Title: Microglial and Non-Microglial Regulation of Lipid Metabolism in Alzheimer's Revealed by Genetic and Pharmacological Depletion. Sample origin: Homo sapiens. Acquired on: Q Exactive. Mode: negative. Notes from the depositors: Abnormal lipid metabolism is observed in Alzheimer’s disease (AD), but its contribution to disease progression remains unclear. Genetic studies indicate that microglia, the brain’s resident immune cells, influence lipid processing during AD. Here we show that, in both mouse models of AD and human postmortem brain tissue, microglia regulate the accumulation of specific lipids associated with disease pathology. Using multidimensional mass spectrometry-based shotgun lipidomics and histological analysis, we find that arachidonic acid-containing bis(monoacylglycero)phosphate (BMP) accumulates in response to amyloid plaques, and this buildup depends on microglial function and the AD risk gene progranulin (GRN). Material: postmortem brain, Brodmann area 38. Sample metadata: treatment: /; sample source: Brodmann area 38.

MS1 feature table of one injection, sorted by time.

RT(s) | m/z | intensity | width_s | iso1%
184 | 868.943 | 4.7e4 | 10 | -
184 | 914.495 | 2.8e4 | 10 | -
184 | 753.557 | 2.3e4 | 3 | -
184 | 616.357 | 2.3e4 | 2 | -
184 | 567.945 | 1.9e4 | 5 | -
184 | 605.282 | 1.8e4 | 4 | -
184 | 568.434 | 1.6e4 | 4 | -
185 | 877.620 | 1.7e4 | 4 | -
185 | 753.487 | 2.7e4 | 3 | -
186 | 942.800 | 5.6e4 | 8 | -
186 | 720.853 | 5.5e4 | 10 | -
186 | 974.823 | 5.1e4 | 10 | -
186 | 686.851 | 4.5e4 | 8 | -
186 | 678.398 | 4.2e4 | 10 | -
186 | 892.526 | 3.3e4 | 6 | -
186 | 721.516 | 2.9e4 | 5 | -
186 | 712.434 | 2.6e4 | 10 | -
186 | 845.559 | 2.3e4 | 6 | -
186 | 802.951 | 2.2e4 | 7 | -
186 | 807.566 | 2.1e4 | 8 | -
186 | 740.480 | 1.6e4 | 4 | -
187 | 594.876 | 3.5e4 | 5 | -
187 | 585.483 | 2.2e4 | 13 | -
187 | 617.868 | 1.6e4 | 9 | -
188 | 564.531 | 5.8e4 | 8 | -
188 | 834.577 | 5.7e4 | 3 | -
188 | 794.526 | 5.2e4 | 4 | -
188 | 982.835 | 5.0e4 | 8 | -
188 | 710.463 | 4.3e4 | 7 | -
188 | 772.521 | 4.2e4 | 10 | -
188 | 876.617 | 3.9e4 | 8 | -
188 | 900.616 | 3.5e4 | 10 | 49
188 | 620.915 | 3.3e4 | 10 | -
188 | 914.631 | 2.9e4 | 10 | -
188 | 776.517 | 2.4e4 | 12 | -
188 | 841.495 | 2.3e4 | 5 | -
188 | 793.496 | 2.1e4 | 5 | -
188 | 889.572 | 2.1e4 | 6 | -
188 | 728.555 | 2.1e4 | 5 | -
188 | 592.860 | 1.9e4 | 6 | -
188 | 745.553 | 1.8e4 | 5 | -
188 | 872.530 | 1.8e4 | 6 | -
188 | 730.497 | 1.6e4 | 6 | -
188 | 764.517 | 5.5e4 | 8 | -
188 | 734.466 | 4.4e4 | 6 | -
188 | 795.511 | 3.5e4 | 5 | -
188 | 880.489 | 3.2e4 | 9 | -
188 | 802.509 | 2.5e4 | 8 | -
188 | 743.435 | 2.5e4 | 2 | -
188 | 782.491 | 2.4e4 | 10 | -
188 | 874.600 | 2.3e4 | 7 | -
188 | 723.490 | 2.3e4 | 10 | -
188 | 698.966 | 2.2e4 | 10 | -
188 | 847.638 | 2.0e4 | 7 | -
188 | 783.532 | 1.6e4 | 5 | -
189 | 836.936 | 1.8e4 | 7 | -
190 | 823.525 | 4.9e4 | 2 | -
190 | 876.928 | 4.8e4 | 2 | -
190 | 793.551 | 4.5e4 | 17 | -
190 | 918.826 | 4.1e4 | 9 | -
190 | 792.548 | 4.0e4 | 10 | -
190 | 584.946 | 3.8e4 | 2 | -
190 | 766.564 | 3.3e4 | 10 | -
190 | 721.496 | 3.3e4 | 10 | -
190 | 758.492 | 3.1e4 | 6 | -
190 | 634.367 | 2.9e4 | 6 | -
190 | 812.573 | 2.7e4 | 3 | -
190 | 892.636 | 2.2e4 | 3 | -
190 | 902.945 | 2.0e4 | 4 | -
190 | 563.499 | 1.9e4 | 2 | -
190 | 768.540 | 1.8e4 | 7 | -
190 | 625.250 | 1.8e4 | 5 | -
190 | 630.372 | 1.6e4 | 4 | -
190 | 805.551 | 1.6e4 | 5 | -
190 | 768.508 | 1.6e4 | 6 | -
194 | 761.488 | 5.8e4 | 3 | -
194 | 710.463 | 5.4e4 | 3 | -
194 | 690.939 | 4.9e4 | 3 | -
194 | 567.431 | 4.8e4 | 19 | -
194 | 752.842 | 4.3e4 | 24 | -
194 | 618.373 | 4.0e4 | 8 | -
194 | 714.491 | 3.8e4 | 3 | -
194 | 795.529 | 3.8e4 | 2 | -
194 | 567.530 | 3.5e4 | 5 | -
194 | 606.875 | 3.2e4 | 20 | -
194 | 818.575 | 2.9e4 | 27 | -
194 | 963.482 | 2.8e4 | 8 | -
194 | 868.522 | 2.7e4 | 7 | -
194 | 669.452 | 2.4e4 | 6 | -
194 | 905.511 | 2.4e4 | 2 | -
194 | 781.512 | 2.3e4 | 3 | -
194 | 718.460 | 2.2e4 | 10 | -
194 | 610.952 | 1.9e4 | 4 | -
194 | 576.251 | 1.7e4 | 3 | -
194 | 565.515 | 3.5e4 | 10 | -
194 | 698.464 | 2.9e4 | 7 | -
194 | 702.510 | 2.5e4 | 4 | -
194 | 664.413 | 2.5e4 | 5 | -
194 | 675.442 | 2.1e4 | 5 | -
194 | 836.937 | 2.1e4 | 4 | -
194 | 605.281 | 2.0e4 | 5 | -
194 | 724.940 | 2.0e4 | 3 | -
194 | 643.428 | 1.8e4 | 7 | -
195 | 749.473 | 4.0e4 | 7 | -
195 | 872.530 | 2.7e4 | 3 | -
195 | 915.580 | 2.4e4 | 6 | -
195 | 565.534 | 2.2e4 | 6 | -
195 | 779.536 | 1.9e4 | 12 | -
195 | 626.522 | 1.8e4 | 6 | -
195 | 605.868 | 4.0e4 | 8 | -
195 | 791.550 | 3.9e4 | 7 | -
195 | 659.443 | 3.0e4 | 7 | -
195 | 740.507 | 2.8e4 | 19 | -
196 | 678.396 | 4.5e4 | 3 | -
196 | 810.554 | 4.2e4 | 9 | -
196 | 629.541 | 3.1e4 | 19 | -
196 | 802.952 | 2.5e4 | 7 | -
196 | 975.914 | 2.3e4 | 11 | -
196 | 661.541 | 2.1e4 | 5 | -
196 | 736.387 | 2.1e4 | 6 | -
196 | 575.952 | 1.9e4 | 6 | -
196 | 636.346 | 1.8e4 | 11 | -
196 | 558.309 | 1.7e4 | 7 | -
197 | 625.938 | 5.7e4 | 3 | -
197 | 846.521 | 5.5e4 | 7 | -
197 | 766.509 | 5.5e4 | 6 | -
197 | 560.449 | 5.5e4 | 3 | -
197 | 746.481 | 5.2e4 | 24 | -
197 | 802.532 | 5.2e4 | 10 | -
197 | 772.521 | 5.0e4 | 10 | -
197 | 595.382 | 4.9e4 | 7 | -
197 | 865.570 | 4.8e4 | 10 | -
197 | 610.446 | 4.7e4 | 3 | -
197 | 876.616 | 4.6e4 | 4 | -
197 | 856.923 | 4.6e4 | 3 | -
197 | 834.563 | 4.6e4 | 7 | -
197 | 722.464 | 4.5e4 | 4 | 78
197 | 722.508 | 4.5e4 | 20 | -
197 | 904.645 | 4.5e4 | 7 | -
197 | 581.366 | 4.3e4 | 6 | -
197 | 587.497 | 4.3e4 | 7 | -
197 | 826.544 | 4.3e4 | 20 | -
197 | 699.974 | 4.2e4 | 6 | -
197 | 736.434 | 4.1e4 | 5 | -
197 | 840.527 | 4.1e4 | 9 | -
197 | 788.968 | 4.0e4 | 6 | -
197 | 678.458 | 3.9e4 | 6 | -
197 | 916.844 | 3.7e4 | 5 | -
197 | 760.981 | 3.6e4 | 9 | -
197 | 824.570 | 3.5e4 | 9 | -
197 | 673.475 | 3.5e4 | 10 | -
197 | 934.935 | 3.4e4 | 25 | -
197 | 660.443 | 3.2e4 | 5 | -
197 | 617.366 | 3.2e4 | 5 | -
197 | 752.506 | 3.2e4 | 4 | -
197 | 559.468 | 2.9e4 | 23 | -
197 | 892.480 | 2.9e4 | 4 | -
197 | 607.380 | 2.9e4 | 6 | -
197 | 701.414 | 2.8e4 | 3 | -
197 | 934.656 | 2.7e4 | 5 | -
197 | 982.514 | 2.6e4 | 21 | -
197 | 823.560 | 2.6e4 | 9 | -
197 | 900.508 | 2.4e4 | 7 | -
197 | 940.821 | 2.3e4 | 5 | -
197 | 592.860 | 2.3e4 | 3 | -
197 | 868.595 | 2.3e4 | 6 | -
197 | 620.860 | 2.3e4 | 6 | -
197 | 854.574 | 2.1e4 | 7 | -
197 | 848.501 | 2.2e4 | 7 | -
198 | 834.480 | 4.4e4 | 13 | -
198 | 821.546 | 2.9e4 | 11 | -
198 | 893.529 | 2.6e4 | 4 | -
198 | 783.531 | 2.4e4 | 5 | -
198 | 745.552 | 2.4e4 | 6 | -
198 | 841.494 | 2.4e4 | 7 | -
198 | 743.536 | 2.1e4 | 13 | -
199 | 792.544 | 5.4e4 | 5 | -
199 | 810.558 | 4.6e4 | 12 | -
199 | 809.930 | 4.0e4 | 13 | -
199 | 804.547 | 3.1e4 | 10 | -
199 | 845.559 | 2.5e4 | 6 | -
199 | 854.511 | 2.5e4 | 5 | -
199 | 665.434 | 2.3e4 | 6 | -
199 | 744.429 | 2.2e4 | 5 | -
199 | 852.496 | 2.1e4 | 4 | -
199 | 822.556 | 5.7e4 | 7 | -
199 | 988.836 | 3.9e4 | 12 | -
199 | 819.511 | 3.7e4 | 5 | -
199 | 860.631 | 3.4e4 | 20 | -
199 | 772.543 | 3.2e4 | 18 | -
199 | 812.573 | 2.8e4 | 4 | -
199 | 781.514 | 2.7e4 | 5 | -
199 | 793.495 | 2.6e4 | 9 | -
199 | 721.515 | 2.6e4 | 9 | -
199 | 943.797 | 2.5e4 | 5 | -
199 | 905.650 | 2.0e4 | 13 | -
199 | 817.495 | 2.0e4 | 9 | -
200 | 944.797 | 2.6e4 | 7 | -
200 | 870.615 | 1.9e4 | 4 | -
200 | 804.948 | 2.6e4 | 3 | -
200 | 751.521 | 2.4e4 | 3 | -
200 | 767.558 | 2.1e4 | 8 | -
200 | 836.937 | 1.9e4 | 3 | -
200 | 684.581 | 1.9e4 | 11 | -
200 | 932.468 | 1.8e4 | 4 | -
201 | 786.559 | 4.7e4 | 9 | -
201 | 776.430 | 2.9e4 | 16 | -
201 | 724.940 | 2.2e4 | 4 | -
201 | 994.469 | 2.0e4 | 4 | -
201 | 723.510 | 1.7e4 | 3 | -
202 | 915.635 | 2.0e4 | 5 | -
202 | 762.996 | 2.0e4 | 2 | -
203 | 658.944 | 3.2e4 | 9 | -
204 | 841.495 | 1.7e4 | 2 | -
204 | 976.921 | 3.9e4 | 13 | -
204 | 724.426 | 1.8e4 | 4 | -
206 | 584.946 | 5.6e4 | 4 | -
206 | 908.917 | 5.4e4 | 5 | -
206 | 580.958 | 4.9e4 | 10 | -
206 | 667.939 | 4.8e4 | 5 | -
206 | 830.527 | 4.5e4 | 13 | -
206 | 567.945 | 4.4e4 | 9 | -
206 | 806.563 | 4.3e4 | 10 | -
206 | 752.004 | 4.2e4 | 7 | -
206 | 807.495 | 4.2e4 | 13 | -
206 | 618.373 | 4.2e4 | 6 | -
206 | 643.442 | 4.0e4 | 14 | -
206 | 792.546 | 3.9e4 | 6 | -
206 | 991.911 | 3.9e4 | 5 | -
206 | 607.380 | 3.7e4 | 5 | -
206 | 591.946 | 3.2e4 | 9 | -
206 | 767.931 | 3.0e4 | 20 | -
206 | 847.525 | 3.0e4 | 17 | -
206 | 728.505 | 2.4e4 | 13 | -
206 | 595.884 | 2.2e4 | 7 | -
206 | 822.572 | 5.7e4 | 7 | -
206 | 700.411 | 5.6e4 | 6 | -
206 | 763.504 | 5.6e4 | 7 | -
206 | 681.468 | 5.4e4 | 12 | 42
206 | 782.528 | 5.3e4 | 9 | -
206 | 771.511 | 5.3e4 | 7 | -
206 | 650.398 | 5.3e4 | 7 | -
206 | 605.366 | 5.3e4 | 6 | -
206 | 826.509 | 5.1e4 | 5 | -
206 | 624.948 | 5.1e4 | 5 | -
206 | 727.541 | 5.1e4 | 13 | -
206 | 982.835 | 5.0e4 | 13 | -
206 | 856.503 | 5.0e4 | 5 | -
206 | 962.479 | 4.9e4 | 8 | 75
206 | 795.510 | 4.7e4 | 5 | -
206 | 806.490 | 4.4e4 | 23 | -
206 | 558.950 | 4.3e4 | 13 | -
206 | 754.532 | 4.2e4 | 10 | -
206 | 752.555 | 4.1e4 | 12 | -
206 | 794.943 | 4.0e4 | 7 | -
206 | 821.527 | 4.0e4 | 8 | -
206 | 581.429 | 3.9e4 | 6 | -
206 | 696.474 | 3.9e4 | 8 | -
206 | 691.939 | 3.9e4 | 13 | -
206 | 803.535 | 3.8e4 | 6 | -
206 | 634.942 | 3.8e4 | 6 | -
206 | 975.913 | 3.7e4 | 5 | -
206 | 802.510 | 3.5e4 | 6 | -
206 | 793.552 | 3.3e4 | 13 | -
206 | 892.479 | 3.1e4 | 12 | -
206 | 781.511 | 2.9e4 | 4 | -
206 | 902.596 | 2.8e4 | 3 | -
206 | 862.647 | 2.8e4 | 6 | -
206 | 940.822 | 2.8e4 | 8 | -
206 | 580.358 | 2.7e4 | 15 | -
206 | 620.860 | 2.7e4 | 6 | -
206 | 780.944 | 2.7e4 | 7 | -
206 | 699.490 | 2.6e4 | 11 | -
206 | 562.515 | 2.5e4 | 7 | -
206 | 756.930 | 2.5e4 | 4 | -
206 | 804.948 | 2.4e4 | 5 | -
206 | 842.540 | 2.3e4 | 11 | -
206 | 847.638 | 2.3e4 | 12 | -
206 | 827.557 | 2.1e4 | 4 | -
206 | 800.926 | 2.0e4 | 6 | -
207 | 876.928 | 5.7e4 | 8 | -
207 | 968.935 | 5.7e4 | 8 | -
207 | 936.930 | 5.5e4 | 8 | -
207 | 761.989 | 5.3e4 | 10 | -
207 | 769.496 | 5.2e4 | 7 | -
207 | 738.954 | 5.1e4 | 7 | -
207 | 868.943 | 5.1e4 | 14 | -
207 | 860.535 | 4.9e4 | 6 | -
207 | 701.506 | 4.9e4 | 8 | 49
207 | 958.913 | 4.8e4 | 10 | -
207 | 734.966 | 4.6e4 | 10 | -
207 | 791.550 | 4.5e4 | 6 | -
207 | 871.527 | 4.3e4 | 10 | -
207 | 781.528 | 4.3e4 | 8 | -
207 | 790.932 | 4.3e4 | 6 | -
207 | 892.526 | 4.2e4 | 9 | -
207 | 858.920 | 4.1e4 | 9 | -
207 | 593.445 | 4.0e4 | 9 | -
207 | 710.945 | 4.0e4 | 24 | -
207 | 808.924 | 3.6e4 | 12 | -
207 | 745.496 | 3.5e4 | 14 | -
207 | 593.404 | 3.5e4 | 11 | -
207 | 823.560 | 3.5e4 | 7 | -
207 | 915.490 | 3.5e4 | 19 | -
207 | 582.278 | 3.4e4 | 11 | -
207 | 566.948 | 3.3e4 | 5 | -
207 | 872.834 | 3.1e4 | 6 | -
207 | 776.516 | 3.1e4 | 8 | -
207 | 640.341 | 3.0e4 | 12 | -
207 | 886.500 | 3.0e4 | 13 | -
207 | 874.600 | 2.9e4 | 7 | -
207 | 630.534 | 2.8e4 | 4 | -
207 | 572.476 | 2.8e4 | 23 | -
207 | 914.495 | 2.8e4 | 12 | -
207 | 672.875 | 2.6e4 | 18 | -
207 | 588.489 | 2.6e4 | 14 | -
207 | 846.542 | 2.6e4 | 8 | -
207 | 594.957 | 2.4e4 | 7 | -
207 | 574.951 | 2.3e4 | 5 | -
207 | 773.546 | 1.8e4 | 5 | -
207 | 643.428 | 1.8e4 | 5 | -
207 | 625.938 | 5.1e4 | 6 | -
207 | 865.495 | 4.5e4 | 8 | -
207 | 771.528 | 3.4e4 | 16 | -
207 | 820.557 | 3.2e4 | 14 | -
207 | 902.532 | 3.1e4 | 14 | -
207 | 901.537 | 3.1e4 | 12 | -
207 | 657.528 | 2.6e4 | 4 | -
207 | 889.571 | 2.5e4 | 10 | -
207 | 552.268 | 2.4e4 | 14 | -
207 | 845.559 | 2.2e4 | 11 | -
207 | 626.441 | 1.8e4 | 5 | -
208 | 759.530 | 4.9e4 | 15 | -
208 | 792.546 | 4.9e4 | 6 | -
208 | 842.585 | 4.9e4 | 25 | -
208 | 851.520 | 4.4e4 | 6 | -
208 | 786.559 | 4.3e4 | 7 | -
208 | 766.389 | 3.5e4 | 20 | -
208 | 597.423 | 3.3e4 | 14 | -
208 | 907.526 | 3.2e4 | 10 | -
208 | 641.942 | 2.9e4 | 21 | -
208 | 792.510 | 2.1e4 | 4 | -
208 | 827.513 | 2.0e4 | 4 | -
208 | 593.366 | 5.1e4 | 6 | -
208 | 880.489 | 4.3e4 | 7 | -
208 | 943.794 | 3.3e4 | 8 | -
208 | 712.435 | 3.2e4 | 21 | -
208 | 893.529 | 2.9e4 | 7 | -
208 | 823.576 | 2.7e4 | 24 | -
208 | 610.952 | 2.3e4 | 4 | -
209 | 592.358 | 3.9e4 | 20 | -
209 | 878.490 | 2.2e4 | 4 | -
209 | 581.868 | 1.9e4 | 2 | -
209 | 817.496 | 1.7e4 | 5 | -
209 | 608.947 | 3.4e4 | 21 | -
209 | 882.504 | 2.0e4 | 4 | -
210 | 715.468 | 5.7e4 | 23 | -
210 | 776.936 | 5.5e4 | 8 | -
210 | 834.480 | 4.0e4 | 9 | -
210 | 758.491 | 3.9e4 | 13 | -
210 | 726.434 | 3.6e4 | 5 | -
210 | 556.299 | 3.2e4 | 13 | -
210 | 643.549 | 3.2e4 | 8 | -
210 | 826.551 | 3.2e4 | 10 | -
210 | 762.996 | 2.7e4 | 10 | -
210 | 790.495 | 2.5e4 | 16 | -
210 | 770.946 | 2.4e4 | 15 | -
210 | 740.479 | 2.2e4 | 4 | -
210 | 595.910 | 1.7e4 | 5 | -
211 | 577.250 | 2.5e4 | 6 | -
211 | 872.529 | 2.2e4 | 4 | -
211 | 732.475 | 1.8e4 | 7 | -
214 | 792.548 | 4.4e4 | 3 | -
214 | 658.439 | 4.4e4 | 4 | 41
214 | 973.829 | 4.4e4 | 3 | -
214 | 870.542 | 3.8e4 | 3 | -
214 | 678.459 | 3.7e4 | 7 | -
214 | 674.361 | 3.7e4 | 20 | -
214 | 851.557 | 3.6e4 | 8 | -
214 | 809.931 | 3.5e4 | 8 | -
214 | 717.935 | 3.2e4 | 18 | -
214 | 753.487 | 3.1e4 | 7 | -
214 | 795.529 | 2.7e4 | 4 | -
214 | 607.381 | 2.2e4 | 5 | -
214 | 723.490 | 2.1e4 | 6 | -
214 | 783.530 | 2.1e4 | 4 | -
214 | 934.654 | 2.0e4 | 3 | -
214 | 675.442 | 2.0e4 | 4 | -
214 | 661.541 | 1.9e4 | 3 | -
214 | 900.512 | 1.8e4 | 4 | -
214 | 780.581 | 1.7e4 | 5 | -
214 | 841.495 | 1.7e4 | 8 | -
214 | 780.944 | 1.6e4 | 5 | -
214 | 904.643 | 3.6e4 | 7 | -
214 | 914.632 | 3.2e4 | 4 | 63
214 | 831.530 | 2.8e4 | 13 | -
214 | 701.525 | 2.5e4 | 3 | -
214 | 678.356 | 2.4e4 | 13 | -
214 | 890.924 | 2.3e4 | 10 | -
214 | 657.528 | 2.3e4 | 5 | -
